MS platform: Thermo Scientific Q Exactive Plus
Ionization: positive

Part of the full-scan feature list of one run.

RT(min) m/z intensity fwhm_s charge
11.29 579.5213 4.7e5 3 -
11.29 525.9620 4.3e5 5 -
11.30 616.3654 2.5e6 3 3
11.30 557.6643 1.6e6 4 3
11.30 600.8814 1.2e6 2 -
11.30 593.7109 1.0e6 3 -
11.30 593.5436 1.0e6 3 -
11.30 538.1395 9.0e5 3 -
11.30 555.3083 8.4e5 5 2
11.30 605.0142 8.0e5 3 3
11.30 668.1660 7.4e5 3 -
11.30 610.6903 7.1e5 3 3
11.30 599.6735 6.5e5 3 -
11.30 551.9886 6.0e5 4 3
11.30 537.9387 5.9e5 3 -
11.30 593.3756 5.3e5 3 -
11.30 638.3901 4.5e5 4 2
11.30 598.0435 4.4e5 3 -
11.30 615.0415 4.3e5 3 -
11.31 631.0410 2.2e6 4 3
11.31 295.2270 1.8e6 4 1
11.31 546.9449 1.1e6 3 -
11.31 546.7443 9.7e5 3 -
11.31 615.5566 9.6e5 3 3
11.31 601.0485 9.3e5 3 -
11.31 608.2188 9.1e5 2 -
11.31 532.9732 7.1e5 6 3
11.31 625.3657 7.1e5 4 3
11.31 608.0513 6.5e5 2 3
11.31 614.0148 6.2e5 4 3
11.33 353.2301 1.6e6 4 1
11.33 195.1381 1.6e6 3 -
11.33 555.7502 1.0e6 3 -
11.33 213.1487 9.2e5 3 -
11.33 615.7245 8.8e5 3 -
11.33 623.0618 8.3e5 2 -
11.33 555.5498 7.1e5 3 -
11.33 573.0079 6.6e5 4 -
11.33 619.6901 5.7e5 4 3
11.33 566.6649 5.5e5 5 -
11.33 560.9887 5.5e5 4 3
11.33 456.3168 4.8e5 10 -
11.33 577.8216 4.7e5 4 -
11.33 149.1326 4.6e5 3 -
11.34 373.2740 4.2e6 3 1
11.34 645.7164 1.8e6 3 3
11.34 426.3219 1.5e6 3 -
11.34 564.5555 7.6e5 4 -
11.34 564.7562 6.9e5 3 -
11.34 547.6485 6.8e5 5 3
11.34 640.0409 6.5e5 3 3
11.34 564.3558 6.4e5 3 -
11.34 630.2326 6.4e5 3 -
11.34 634.3651 6.2e5 3 3
11.34 628.6903 5.3e5 3 3
11.35 660.3915 2.0e6 3 3
11.35 405.2637 1.6e6 3 1
11.35 573.3611 1.0e6 2 -
11.35 368.2646 8.8e5 9 1
11.35 573.5612 8.1e5 3 -
11.35 422.2899 6.4e5 3 -
11.35 403.1026 6.1e5 4 -
11.35 637.5693 6.0e5 3 -
11.35 561.7870 5.7e5 3 -
11.35 643.6999 5.4e5 2 -
11.35 621.3616 5.3e5 4 -
11.35 654.7164 5.1e5 2 3
11.35 652.4115 4.8e5 6 -
11.35 573.1601 4.7e5 3 -
11.37 538.3379 1.6e6 3 1
11.37 675.0671 1.6e6 4 3
11.37 418.2623 1.3e6 3 -
11.37 590.9709 8.9e5 2 -
11.37 582.3668 8.1e5 3 -
11.37 599.3343 7.2e5 5 3
11.37 574.2224 6.8e5 2 -
11.37 581.9653 6.6e5 3 -
11.37 562.3240 5.3e5 10 3
11.37 669.3917 5.1e5 6 3
11.37 558.3467 4.4e5 4 -
11.38 599.7765 6.7e5 2 -
11.38 576.9994 6.1e5 10 -
11.38 580.6560 5.5e5 6 -
11.38 650.7104 5.0e5 7 -
11.38 663.7165 4.9e5 6 3
11.39 689.7427 1.3e6 3 3
11.39 608.5814 8.2e5 3 -
11.39 591.6747 6.8e5 10 3
11.39 608.3819 5.6e5 3 -
11.40 704.4177 1.1e6 4 3
11.40 617.3887 7.9e5 3 -
11.40 606.3502 6.8e5 5 3
11.40 665.0513 5.8e5 7 3
11.40 626.3923 5.4e5 5 -
11.40 617.5871 5.2e5 3 -
11.40 617.1860 4.6e5 3 -
11.42 469.1106 2.7e6 4 1
11.42 555.0864 1.7e6 6 -
11.42 607.3125 1.7e6 3 1
11.42 237.0757 1.0e6 4 -
11.42 719.0930 9.9e5 3 3
11.42 733.7686 9.0e5 3 3
11.42 621.0255 7.6e5 9 -
11.42 643.3599 7.1e5 4 2
11.42 499.8030 6.8e5 3 2
11.42 634.9971 6.4e5 3 -
11.42 679.7269 6.0e5 6 3
11.42 385.0912 6.0e5 3 -
11.42 537.8090 5.9e5 2 2
11.42 538.0595 5.7e5 3 -
11.42 304.1602 5.6e5 4 -
11.42 270.1614 5.5e5 3 -
11.42 555.5876 5.3e5 3 -
11.42 399.1813 4.6e5 5 -
11.43 566.0928 1.6e6 6 -
11.43 359.1888 1.5e6 6 1
11.43 565.8417 1.4e6 7 2
11.43 554.8354 1.2e6 6 -
11.43 510.8094 8.7e5 4 2
11.43 377.1994 7.7e5 5 -
11.43 511.0602 7.0e5 4 -
11.43 748.4439 6.8e5 3 3
11.43 694.4024 5.9e5 6 3
11.43 553.0717 5.7e5 6 2
11.43 561.8364 5.7e5 6 -
11.43 549.3172 5.5e5 2 -
11.43 709.0776 5.0e5 6 3
11.43 553.3220 4.7e5 5 -
11.43 548.8149 4.7e5 6 -
11.43 561.5853 4.5e5 6 -
11.43 549.0659 4.4e5 6 -
11.44 577.0993 1.8e6 6 -
11.44 576.8484 1.5e6 6 2
11.44 510.3424 1.1e6 3 -
11.44 522.0666 9.7e5 4 -
11.44 521.8157 8.9e5 4 2
11.44 635.7006 6.8e5 8 3
11.44 577.6008 5.8e5 6 -
11.44 572.8430 5.7e5 5 -
11.44 560.0730 5.5e5 5 -
11.44 568.5862 5.4e5 6 -
11.44 650.3757 5.2e5 7 -
11.44 564.5802 5.0e5 2 -
11.44 564.3298 4.9e5 6 -
11.44 763.1195 4.4e5 5 3
11.46 258.1615 2.4e6 4 2
11.46 588.1058 2.0e6 6 -
11.46 587.8549 1.6e6 6 2
11.46 533.0730 1.3e6 3 -
11.46 532.8224 1.2e6 3 2
11.46 416.2468 8.5e5 5 -
11.46 687.3858 6.1e5 4 2
11.46 599.6140 5.7e5 6 -
11.46 594.6045 5.6e5 5 2
11.46 579.3411 5.5e5 6 2
11.46 579.5926 5.2e5 3 -
11.46 185.1537 5.0e5 5 -
11.46 583.5981 4.9e5 6 -
11.46 571.0794 4.8e5 6 -
11.46 575.3364 4.5e5 6 -
11.47 610.1190 1.8e6 6 -
11.47 599.1121 1.8e6 6 -
11.47 609.8679 1.6e6 6 2
11.47 598.8613 1.4e6 6 2
11.47 544.0794 1.3e6 6 2
11.47 543.8288 1.2e6 3 2
11.47 539.8235 6.6e5 3 -
11.47 593.0923 6.5e5 6 -
11.47 582.0858 6.5e5 6 -
11.47 586.3424 6.5e5 8 -
11.47 610.6203 6.1e5 5 -
11.47 597.3487 5.8e5 4 -
11.47 605.8621 5.6e5 5 -
11.47 594.8559 5.5e5 5 -
11.47 601.6061 5.3e5 5 -
11.47 605.6109 5.0e5 5 2
11.47 581.8346 4.9e5 5 2
11.47 535.3147 4.9e5 3 2
11.47 590.3473 4.7e5 5 -
11.47 592.8415 4.6e5 6 2
11.47 514.5550 4.6e5 3 -
11.47 597.0986 4.5e5 5 2
11.47 590.5993 4.4e5 5 -
11.47 539.5723 4.3e5 2 2
11.48 621.1255 1.6e6 5 -
11.48 620.8745 1.3e6 5 2
11.48 418.2623 1.2e6 4 -
11.48 631.8812 1.1e6 5 2
11.48 555.3371 9.4e5 7 -
11.48 621.6268 5.4e5 4 -
11.48 557.5799 5.1e5 5 -
11.48 536.5678 4.6e5 4 -
11.48 608.3559 4.5e5 7 -
11.48 550.8296 4.5e5 6 -
11.48 525.3107 4.4e5 3 2
11.50 643.1385 1.6e6 5 -
11.50 642.8875 1.4e6 5 2
11.50 632.1321 1.3e6 5 2
11.50 602.6073 5.9e5 6 -
11.50 643.6403 5.4e5 4 -
11.50 654.6463 5.2e5 4 -
11.50 572.5917 5.1e5 5 -
11.50 550.3404 5.1e5 4 -
11.50 627.8752 5.1e5 5 -
11.50 566.5944 4.9e5 6 -
11.50 638.8822 4.7e5 4 -
11.50 568.3337 4.6e5 6 2
11.50 634.6252 4.5e5 4 -
11.50 536.3154 4.5e5 6 2
11.51 373.2738 3.3e6 3 1
11.51 508.1812 2.1e6 3 1
11.51 513.1367 1.7e6 3 1
11.51 355.2632 1.6e6 3 -
11.51 491.1548 1.5e6 3 -
11.51 654.1448 1.3e6 4 -
11.51 665.1514 1.3e6 5 2
11.51 653.8942 1.1e6 4 2
11.51 664.9003 1.1e6 4 2
11.51 571.3498 8.1e5 5 -
11.51 440.3221 7.7e5 8 1
11.51 558.5811 7.0e5 6 -
11.51 569.3373 6.5e5 6 2
11.51 547.3235 6.2e5 4 2
11.51 558.3300 6.1e5 6 2
11.51 583.8491 5.7e5 6 -
11.51 547.5743 5.3e5 6 -
11.51 624.3683 5.1e5 6 2
11.51 649.6373 4.5e5 4 2
11.52 676.1581 1.0e6 3 2
11.52 687.1648 8.8e5 4 2
11.52 675.9072 7.8e5 3 2
11.52 686.9140 6.3e5 3 2
11.52 562.1441 6.2e5 5 -
11.52 569.5876 6.1e5 6 -
11.52 580.5943 6.1e5 6 -
11.52 562.3457 6.1e5 5 -
11.52 697.9205 5.9e5 3 2
11.52 591.3536 5.6e5 14 2
11.52 580.3411 5.3e5 7 2
11.54 379.2958 2.6e6 3 1
11.54 466.3166 1.5e6 3 -
11.54 303.1708 8.4e5 4 -
11.54 579.7547 7.4e5 4 -
11.54 698.1713 6.2e5 5 2
11.54 570.9496 6.2e5 5 -
11.54 571.1500 6.1e5 5 -
11.54 591.6009 5.8e5 6 -
11.54 602.3563 5.8e5 6 2
11.54 464.2834 5.7e5 2 -
11.54 613.6142 5.1e5 6 2
11.54 579.5543 4.9e5 4 -
11.54 720.1846 4.8e5 4 -
11.54 405.2639 4.7e5 5 -
11.54 561.9436 4.5e5 4 -
11.55 597.3663 7.6e5 5 -
11.55 606.1706 7.1e5 4 -
11.55 588.7609 6.5e5 5 -
11.55 597.5661 6.0e5 4 -
11.55 624.6206 5.1e5 5 2
11.55 535.7286 5.0e5 3 -
11.55 597.1645 5.0e5 5 -
11.55 635.6270 4.6e5 5 2
11.55 544.7342 4.5e5 4 -
11.55 553.5397 4.4e5 5 -
11.56 623.9815 6.5e5 4 -
11.56 579.9556 6.5e5 4 -
11.56 615.1766 5.8e5 4 -
11.56 606.3721 5.7e5 6 -
11.56 588.5602 5.7e5 5 -
11.56 632.5867 5.6e5 4 -
11.56 641.5923 5.5e5 4 -
11.56 614.9760 5.5e5 4 -
11.56 553.3399 5.4e5 5 -
11.58 552.2079 1.6e6 3 -
11.58 557.1629 1.1e6 4 1
11.58 650.1967 5.9e5 3 -
11.58 667.8070 5.7e5 4 -
11.58 632.7869 5.1e5 4 -
11.58 641.3909 5.1e5 6 -
11.60 368.1895 2.1e6 3 -
11.63 345.0609 2.5e6 3 -
11.63 596.2343 2.4e6 3 -
11.63 271.1693 1.5e6 3 2
11.63 437.3267 5.9e5 3 -
11.63 601.1884 5.9e5 3 -
11.63 662.4071 5.6e5 5 -
11.63 635.3806 5.0e5 10 1
11.63 446.1563 4.5e5 3 -
11.63 613.3739 4.4e5 2 -
11.64 260.2589 1.2e6 2 -
11.64 654.9015 4.7e5 4 2
11.66 444.2960 6.7e5 5 -
11.67 640.2609 1.3e6 4 1
11.68 259.1695 4.2e6 4 2
11.68 517.3311 7.9e5 4 -
11.71 684.2864 2.5e6 3 1
11.71 271.1694 8.6e5 4 -
11.71 359.2585 4.8e5 3 -
11.71 412.3062 4.6e5 3 -
11.71 606.1110 4.5e5 4 -
11.71 572.8410 4.4e5 6 2
11.72 728.3124 1.8e6 3 1
11.76 772.3388 1.2e6 4 1
11.78 335.2371 3.0e6 2 1
11.78 466.3165 2.2e6 2 -
11.78 835.5328 2.0e6 4 1
11.78 816.3648 1.8e6 3 1
11.78 860.3908 1.7e6 3 1
11.78 483.2526 6.6e5 2 -
11.78 742.2918 6.5e5 4 -
11.78 647.3900 4.4e5 6 -
11.78 698.2668 4.3e5 5 -
11.80 904.4168 1.1e6 3 1
11.82 542.2893 4.0e6 3 1
11.82 943.5257 2.7e6 3 1
11.82 296.1770 1.3e6 3 -
11.82 948.4429 9.0e5 3 1
11.82 439.2125 8.3e5 2 -
11.82 526.3560 8.3e5 2 -
11.82 429.2612 7.6e5 5 1
11.82 992.4696 7.1e5 3 1
11.83 1036.4955 5.6e5 3 -
11.83 518.7515 4.3e5 4 2
11.84 571.2912 3.1e6 4 2
11.84 549.2779 2.8e6 4 2
11.84 300.1994 1.0e6 2 -
11.84 562.7780 9.2e5 3 2
11.84 540.7647 8.2e5 4 2
11.84 532.2515 6.1e5 5 2
11.86 593.3043 3.2e6 3 2
11.86 615.3174 3.0e6 4 2
11.86 412.2906 2.4e6 6 1
11.86 405.2638 1.6e6 3 -
11.86 527.2648 1.3e6 6 2
11.86 505.2519 1.3e6 3 2
11.86 422.2902 1.3e6 4 1
11.86 584.7913 9.5e5 4 2
11.86 395.2642 7.8e5 6 1
11.86 576.2776 7.0e5 4 -
11.86 554.2644 6.5e5 4 2
11.86 598.2911 5.9e5 4 2
11.86 496.7387 5.2e5 2 -
11.86 510.2380 4.6e5 5 2
11.87 483.2525 3.2e6 2 1
11.87 637.3306 2.1e6 5 2
11.87 659.3435 1.8e6 4 2
11.87 681.3564 1.8e6 4 2
11.87 360.6982 1.6e6 2 -
11.87 606.8041 6.4e5 4 2
11.87 628.8177 5.5e5 4 2
11.87 620.3039 5.4e5 4 2
11.87 575.3726 4.9e5 6 -
11.87 672.8425 4.8e5 3 -
11.87 650.8302 4.8e5 5 2
11.88 703.3695 1.3e6 4 2
11.88 747.3954 1.1e6 4 2
11.88 725.3820 1.0e6 4 2
11.88 769.4075 8.9e5 3 2
11.88 420.2282 7.5e5 4 -
11.88 694.8561 4.4e5 3 -
11.90 318.3004 3.0e6 3 -
11.90 555.3098 1.9e6 3 -
11.90 791.4222 7.5e5 4 2
11.90 600.2936 6.4e5 5 2
11.90 813.4334 5.8e5 3 2
11.90 578.2810 5.3e5 5 -
11.90 835.4474 5.1e5 3 2
11.90 556.2679 4.5e5 6 -
11.91 636.3519 8.8e5 6 3
11.91 621.6783 8.0e5 5 3
11.91 622.3072 7.6e5 5 2
11.91 680.3773 6.1e5 5 3
11.91 250.1780 5.8e5 6 -
11.91 739.0806 5.6e5 4 3
11.91 658.3794 5.5e5 3 -
11.91 724.1677 5.2e5 4 -
11.91 754.0904 5.0e5 3 3
11.91 724.4054 4.8e5 3 3
11.92 591.3461 3.1e6 3 1
11.92 500.3791 2.7e6 9 1
11.92 483.3524 1.0e6 9 1
11.92 607.3374 1.0e6 6 -
11.92 651.0290 8.8e5 4 3
11.92 665.7035 8.4e5 4 3
11.92 577.6523 7.9e5 3 3
11.92 592.3269 7.7e5 6 3
11.92 709.7305 6.8e5 6 3
11.92 562.9767 6.6e5 4 -
11.92 533.6257 5.9e5 6 -
11.92 695.0551 5.7e5 5 3
11.92 601.3306 5.5e5 4 -
11.92 595.6516 5.4e5 2 -
11.92 669.1361 5.4e5 4 -
11.92 614.3534 5.3e5 4 -
11.92 644.3192 4.8e5 5 2
11.92 646.8720 4.8e5 3 -
11.92 647.1229 4.7e5 3 -
11.92 603.0968 4.4e5 3 -
11.92 580.8325 4.4e5 5 -
11.94 420.2778 1.5e6 4 -
